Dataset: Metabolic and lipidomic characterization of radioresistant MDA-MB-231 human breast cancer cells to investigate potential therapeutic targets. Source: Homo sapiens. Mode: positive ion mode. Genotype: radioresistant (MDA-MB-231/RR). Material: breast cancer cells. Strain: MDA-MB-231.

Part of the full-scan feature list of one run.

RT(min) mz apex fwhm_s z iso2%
0.88 820.7 3.6e4 4 1 -
0.88 824.7 3.1e4 2 - -
0.88 792.3 2.6e4 3 - -
0.88 799.4 2.5e4 2 - -
0.88 777.1 2.3e4 14 1 -
0.88 615.0 2.2e4 12 - -
0.88 922.6 2.2e4 3 - -
0.88 791.3 2.1e4 5 - -
0.88 1019.4 1.9e4 5 - -
0.88 746.9 2.7e4 2 - -
0.88 919.9 2.2e4 1 - -
0.88 752.5 2.2e4 5 - -
0.88 772.6 2.1e4 7 - -
0.88 676.2 2.1e4 5 - -
0.88 984.4 2.1e4 3 - -
0.88 826.1 2.0e4 13 - -
0.89 595.3 3.8e4 3 - -
0.89 762.4 3.5e4 12 1 -
0.89 759.9 3.2e4 1 - -
0.89 768.4 2.8e4 7 1 -
0.89 625.1 2.7e4 21 - -
0.89 706.6 2.5e4 5 - -
0.89 591.0 2.4e4 17 - -
0.89 606.9 2.1e4 2 - -
0.89 1169.3 2.0e4 6 - -
0.89 532.0 3.0e4 4 - -
0.89 564.1 2.5e4 11 - -
0.89 576.0 2.2e4 2 - -
0.89 893.7 2.1e4 1 - -
0.89 843.4 2.1e4 2 1 -
0.89 790.8 2.0e4 1 - -
0.89 537.3 2.0e4 6 - -
0.89 822.4 3.1e4 3 - -
0.89 775.2 2.4e4 4 - -
0.89 1038.7 2.4e4 7 - -
0.89 1015.2 2.3e4 2 - -
0.89 1034.7 2.2e4 2 - -
0.89 504.5 2.1e4 9 - -
0.89 623.3 2.1e4 16 - -
0.89 840.7 2.0e4 2 - -
0.89 1035.2 2.8e4 4 - -
0.89 897.2 2.7e4 7 - -
0.89 670.8 2.0e4 6 - -
0.89 563.2 3.8e4 5 - -
0.89 782.6 3.3e4 4 - -
0.89 815.6 2.8e4 2 - -
0.90 789.9 3.3e4 10 - -
0.90 1035.3 3.0e4 6 - -
0.90 834.8 3.0e4 16 1 -
0.90 794.6 2.7e4 5 - -
0.90 747.4 2.6e4 9 - -
0.90 685.0 2.5e4 4 - -
0.90 796.8 2.3e4 8 - -
0.90 586.5 2.2e4 1 - -
0.90 842.5 2.1e4 5 - -
0.90 1040.6 2.1e4 4 - -
0.90 876.5 2.0e4 3 - -
0.90 732.2 3.6e4 1 - -
0.90 508.6 3.0e4 3 - -
0.90 812.4 2.3e4 8 1 -
0.90 609.7 3.5e4 23 - -
0.90 611.0 3.4e4 10 - -
0.90 1036.0 2.8e4 15 - -
0.90 1054.9 2.1e4 7 - -
0.90 985.3 3.5e4 6 1 -
0.90 750.4 3.1e4 6 - -
0.90 595.9 2.6e4 7 1 -
0.90 824.3 2.1e4 12 - -
0.90 813.0 2.0e4 2 - -
0.90 734.0 2.7e4 3 - -
0.90 799.7 2.5e4 2 - -
0.90 850.6 2.3e4 3 - -
0.90 735.6 2.1e4 11 - -
0.90 986.7 2.1e4 2 - -
0.90 719.5 2.0e4 11 - -
0.91 784.8 3.9e4 9 - -
0.91 794.7 2.1e4 1 - -
0.91 824.9 2.1e4 5 - -
0.91 1038.1 1.9e4 3 - -
0.91 833.0 3.0e4 9 - -
0.91 822.8 2.5e4 15 - -
0.91 806.3 2.2e4 5 - -
0.91 730.6 2.1e4 4 - -
0.91 623.5 2.0e4 3 - -
0.91 733.5 3.4e4 6 - -
0.91 832.6 2.4e4 1 - -
0.91 747.6 2.2e4 10 - -
0.91 766.4 2.2e4 5 - -
0.91 774.4 3.1e4 4 - -
0.91 614.4 2.0e4 5 - -
0.91 799.1 2.6e4 3 - -
0.91 806.4 2.3e4 7 - -
0.91 1034.0 2.1e4 3 - -
0.91 1072.0 2.1e4 4 - -
0.92 1036.5 2.8e4 4 - -
0.92 613.0 2.8e4 3 - -
0.92 831.1 2.2e4 9 - -
0.92 1070.1 2.1e4 3 - -
0.92 522.3 2.0e4 6 - -
0.92 896.1 4.2e4 5 - -
0.92 578.3 4.0e4 5 - -
0.92 594.4 3.7e4 1 - -
0.92 718.5 2.9e4 6 - -
0.92 895.0 2.6e4 5 - -
0.92 719.4 2.2e4 8 - -
0.92 575.6 2.2e4 8 - -
0.92 754.2 2.1e4 1 - -
0.92 485.0 2.0e4 7 - -
0.92 792.6 1.9e4 4 - -
0.92 734.5 3.2e4 4 - -
0.92 810.6 3.1e4 7 - -
0.92 816.1 3.0e4 6 - -
0.92 613.0 2.6e4 9 - -
0.92 685.3 2.0e4 8 - -
0.92 747.0 2.0e4 1 - -
0.92 894.4 1.9e4 3 - -
0.92 584.8 3.5e4 1 - -
0.92 576.6 3.0e4 10 - -
0.92 586.2 2.9e4 7 1 -
0.92 608.2 2.6e4 3 - -
0.92 772.9 2.1e4 2 - -
0.92 734.3 3.4e4 1 - -
0.92 833.3 3.3e4 1 - -
0.92 834.8 2.8e4 13 - -
0.92 706.5 2.5e4 6 1 -
0.92 773.6 2.2e4 6 - -
0.92 744.4 2.0e4 7 - -
0.93 720.4 4.2e4 2 - -
0.93 758.2 3.9e4 1 - -
0.93 532.2 3.8e4 4 - -
0.93 768.5 3.6e4 3 1 -
0.93 799.1 3.3e4 7 - -
0.93 1035.6 2.4e4 2 - -
0.93 791.0 2.4e4 5 - -
0.93 722.2 2.0e4 2 - -
0.93 624.0 2.0e4 6 - -
0.93 608.7 3.7e4 7 - -
0.93 817.3 3.2e4 5 - -
0.93 609.7 3.1e4 8 - -
0.93 676.8 2.5e4 6 1 -
0.93 626.7 2.5e4 7 - -
0.93 592.0 2.2e4 1 - -
0.93 811.4 2.2e4 17 - -
0.93 793.4 2.0e4 9 - -
0.93 775.1 3.2e4 8 - -
0.93 830.5 3.0e4 2 - -
0.93 798.8 2.8e4 4 - -
0.93 564.7 2.4e4 2 - -
0.93 920.3 2.0e4 2 - -
0.93 578.7 4.0e4 15 - -
0.93 610.3 3.4e4 6 - -
0.93 627.0 2.6e4 5 - -
0.93 579.8 2.6e4 4 - -
0.93 833.4 2.6e4 8 - -
0.93 1032.9 2.2e4 4 - -
0.93 627.3 2.0e4 3 - -
0.94 746.5 3.7e4 5 - -
0.94 704.5 2.9e4 2 - -
0.94 718.4 2.5e4 4 - -
0.94 824.8 2.3e4 12 - -
0.94 762.4 3.3e4 1 1 -
0.94 579.7 3.2e4 8 - -
0.94 564.2 2.6e4 5 - -
0.94 705.2 2.2e4 6 - -
0.94 770.6 2.1e4 1 - -
0.94 841.9 2.0e4 4 - -
0.94 809.4 2.2e4 8 - -
0.94 813.4 2.0e4 9 - -
0.94 758.4 3.7e4 3 - -
0.94 622.9 2.7e4 2 - -
0.94 811.0 2.6e4 5 1 -
0.94 1042.2 2.2e4 6 - -
0.94 600.9 2.1e4 2 - -
0.94 721.4 2.7e4 7 - -
0.94 795.7 2.6e4 7 - -
0.94 776.8 2.3e4 8 - -
0.94 775.9 2.1e4 5 - -
0.95 594.4 4.0e4 7 - -
0.95 784.6 3.7e4 5 - -
0.95 796.3 3.2e4 1 - -
0.95 780.5 2.7e4 4 - -
0.95 776.5 2.5e4 7 - -
0.95 1041.8 2.1e4 20 - -
0.95 522.5 2.0e4 7 - -
0.95 734.5 3.5e4 5 1 -
0.95 895.8 3.3e4 2 - -
0.95 608.5 3.2e4 4 - -
0.95 796.5 2.4e4 8 - -
0.95 685.1 2.3e4 7 - -
0.95 843.5 2.1e4 2 - -
0.95 809.5 2.0e4 5 - -
0.95 730.4 2.0e4 7 - -
0.95 592.8 3.3e4 12 - -
0.95 986.2 2.3e4 3 - -
0.95 625.6 2.0e4 4 - -
0.95 835.1 3.1e4 3 - -
0.95 1168.2 2.7e4 9 - -
0.95 1168.5 2.4e4 2 - -
0.95 1038.7 2.3e4 2 1 -
0.95 615.3 2.3e4 4 - -
0.95 766.4 2.3e4 3 - -
0.95 480.7 2.2e4 9 - -
0.95 1037.7 2.2e4 4 - -
0.95 830.6 2.0e4 2 - -
0.95 1037.2 2.3e4 6 - -
0.95 843.1 2.1e4 3 - -
0.95 587.1 2.0e4 4 - -
0.95 612.4 2.0e4 2 - -
0.96 836.9 3.3e4 2 - -
0.96 808.5 3.3e4 8 1 -
0.96 579.1 3.1e4 1 1 -
0.96 624.8 2.8e4 6 - -
0.96 590.9 2.2e4 7 - -
0.96 792.5 2.2e4 6 - -
0.96 773.1 2.1e4 2 - -
0.96 537.1 2.0e4 0 - -
0.96 782.6 3.6e4 5 - -
0.96 757.8 2.2e4 2 - -
0.96 1043.2 2.2e4 5 - -
0.96 614.2 2.2e4 3 - -
0.96 703.5 3.9e4 8 - -
0.96 508.7 3.2e4 4 - -
0.96 706.5 2.9e4 7 - -
0.96 806.4 2.6e4 10 - -
0.96 986.2 2.5e4 8 - -
0.96 1015.2 2.3e4 2 - -
0.96 1032.3 2.2e4 6 - -
0.96 676.3 1.9e4 5 - -
0.96 895.4 3.6e4 9 - -
0.96 594.2 3.4e4 5 - -
0.96 593.1 3.2e4 4 - -
0.96 822.7 2.4e4 15 - -
0.96 785.3 3.7e4 16 - -
0.96 812.5 2.7e4 4 - -
0.96 1037.1 2.4e4 1 - -
0.96 537.3 2.0e4 3 - -
0.97 817.0 3.7e4 9 - -
0.97 825.3 2.6e4 2 1 -
0.97 1039.1 2.3e4 5 - -
0.97 831.2 2.0e4 3 - -
0.97 563.3 4.2e4 4 - -
0.97 820.2 4.1e4 2 - -
0.97 684.0 3.1e4 2 - -
0.97 608.2 3.0e4 7 - -
0.97 626.9 3.5e4 6 - -
0.97 806.7 2.2e4 1 - -
0.97 769.5 2.1e4 5 - -
0.97 804.9 3.7e4 6 - -
0.97 815.0 3.6e4 16 - -
0.97 586.2 3.1e4 6 - -
0.97 608.1 2.9e4 3 - -
0.97 562.7 2.3e4 2 - -
0.97 784.0 2.3e4 3 - -
0.97 610.9 4.2e4 15 - -
0.97 720.8 2.8e4 2 - -
0.97 1040.1 2.7e4 3 - -
0.97 590.8 2.3e4 4 - -
0.97 670.9 2.2e4 1 - -
0.97 1026.5 2.1e4 5 - -
0.98 609.9 3.4e4 2 - -
0.98 774.7 2.9e4 5 - -
0.98 576.7 2.9e4 9 - -
0.98 918.1 2.6e4 1 - -
0.98 792.2 2.3e4 14 1 -
0.98 810.2 2.3e4 1 - -
0.98 623.5 2.0e4 4 - -
0.98 610.3 3.2e4 4 - -
0.98 576.0 2.5e4 9 - -
0.98 718.3 2.4e4 4 - -
0.98 1168.3 2.1e4 9 - -
0.98 720.1 3.6e4 1 - -
0.98 579.1 3.3e4 1 - -
0.98 824.7 3.0e4 1 - -
0.98 611.9 2.7e4 15 - -
0.98 626.5 2.4e4 9 - -
0.98 744.4 2.1e4 4 - -
0.98 754.6 2.1e4 2 - -
0.98 1044.1 2.0e4 3 - -
0.98 597.4 2.0e4 3 - -
0.98 799.1 2.9e4 11 - -
0.98 795.9 2.6e4 5 - -
0.98 1033.5 2.2e4 4 - -
0.98 837.7 2.1e4 1 - -
0.98 641.4 2.0e4 5 - -
0.98 920.7 2.0e4 3 - -
0.98 633.0 1.9e4 3 - -
0.98 766.3 1.9e4 1 - -
0.98 685.5 2.4e4 18 - -
0.98 808.2 2.1e4 3 - -
0.99 612.2 2.9e4 2 - -
0.99 810.6 2.7e4 9 - -
0.99 1156.9 2.1e4 1 - -
0.99 585.5 4.0e4 2 - -
0.99 1014.2 3.9e4 2 - -
0.99 759.8 3.9e4 2 - -
0.99 576.9 3.6e4 4 - -
0.99 759.6 3.4e4 8 - -
0.99 532.1 3.3e4 5 - -
0.99 842.9 3.2e4 2 - -
0.99 758.0 2.8e4 4 - -
0.99 613.0 2.7e4 5 - -
0.99 1038.5 2.4e4 1 - -
0.99 759.6 4.0e4 7 - -
0.99 1036.0 3.3e4 5 - -
0.99 648.3 2.4e4 1 - -
0.99 703.8 2.2e4 1 - -
0.99 826.6 2.1e4 2 - -
0.99 748.5 2.0e4 7 - -
0.99 811.7 2.0e4 3 - -
0.99 762.4 3.4e4 6 - -
0.99 1035.2 2.5e4 5 - -
0.99 596.3 2.4e4 7 - -
0.99 733.9 2.4e4 2 - -
0.99 725.5 2.3e4 2 - -
0.99 809.7 2.0e4 10 - -
1.00 985.4 3.5e4 4 - -
1.00 614.9 2.6e4 9 - -
1.00 831.0 2.5e4 9 - -
1.00 816.1 3.2e4 8 - -
1.00 625.0 2.7e4 10 - -
1.00 806.4 2.3e4 11 - -
1.00 565.4 2.0e4 4 - -
1.00 703.5 2.8e4 6 - -
1.00 624.6 2.8e4 4 - -
1.00 685.1 2.6e4 4 - -
1.00 687.8 2.6e4 19 - -
1.00 835.4 2.5e4 6 - -
1.00 798.3 2.4e4 2 - -
1.00 832.1 2.2e4 4 - -
1.00 703.1 2.2e4 3 - -
1.00 692.9 2.0e4 1 - -
1.00 746.5 3.9e4 4 - -
1.00 608.8 3.9e4 1 - -
1.00 733.4 3.2e4 5 - -
1.00 523.0 2.8e4 3 - -
1.00 564.3 2.7e4 3 - -
1.00 1169.3 2.2e4 7 - -
1.00 613.4 2.2e4 1 - -
1.01 775.1 3.8e4 2 - -
1.01 758.3 3.6e4 3 - -
1.01 824.9 2.8e4 7 - -
1.01 718.5 2.5e4 2 - -
1.01 704.6 2.4e4 11 - -
1.01 769.3 2.2e4 2 - -
1.01 809.8 2.1e4 5 - -
1.01 1009.8 4.1e4 3 - -
1.01 734.6 3.1e4 2 - -
1.01 817.4 2.6e4 1 - -
1.01 706.6 2.2e4 3 - -
1.01 596.5 2.2e4 15 1 -
1.01 811.7 2.0e4 3 - -
1.01 987.6 2.0e4 2 - -
1.01 823.0 2.5e4 8 - -
1.01 719.3 2.1e4 2 - -
1.01 615.4 2.0e4 2 - -
1.01 537.1 2.0e4 6 - -
1.01 817.1 4.1e4 9 - -
1.01 775.0 3.1e4 4 - -
1.01 985.0 3.0e4 3 - -
1.01 797.6 2.9e4 9 - -
1.01 705.8 2.0e4 1 - -
1.01 828.3 1.9e4 6 - -
1.01 609.2 3.8e4 9 - -
1.01 593.4 2.7e4 3 - -
1.01 609.6 2.7e4 2 - -
1.01 684.1 2.6e4 8 - -
1.01 748.4 2.4e4 9 - -
1.01 847.0 2.2e4 4 - -
1.01 825.4 2.0e4 6 - -
1.01 984.6 2.0e4 5 - -
1.02 782.6 3.2e4 6 - -
1.02 849.1 2.2e4 0 - -
1.02 918.2 2.2e4 2 - -
1.02 843.9 2.1e4 2 - -
1.02 766.3 2.0e4 2 - -
1.02 1060.0 1.9e4 1 - -
1.02 677.1 2.7e4 7 1 -
1.02 592.2 2.6e4 4 - -
1.02 794.3 2.4e4 3 - -
1.02 784.0 2.3e4 3 - -
1.02 679.4 2.2e4 3 - -
1.02 1041.4 2.1e4 3 - -
1.02 670.8 2.0e4 2 - -
1.02 836.6 2.0e4 5 - -
1.02 508.9 2.0e4 3 - -
1.02 762.6 3.6e4 4 1 -
1.02 810.5 2.7e4 5 - -
1.02 896.9 2.6e4 3 - -
1.02 685.1 2.5e4 7 - -
1.02 1155.8 2.5e4 1 - -
1.02 638.4 2.0e4 2 - -
1.02 593.8 3.4e4 1 - -
1.02 1008.9 3.0e4 1 - -
1.02 894.7 2.5e4 1 - -
1.02 564.2 2.4e4 5 - -
1.02 813.4 2.4e4 5 - -
1.02 1046.2 2.1e4 2 - -
1.02 796.3 2.1e4 3 - -
1.03 585.5 3.1e4 1 - -
1.03 834.7 2.5e4 6 - -
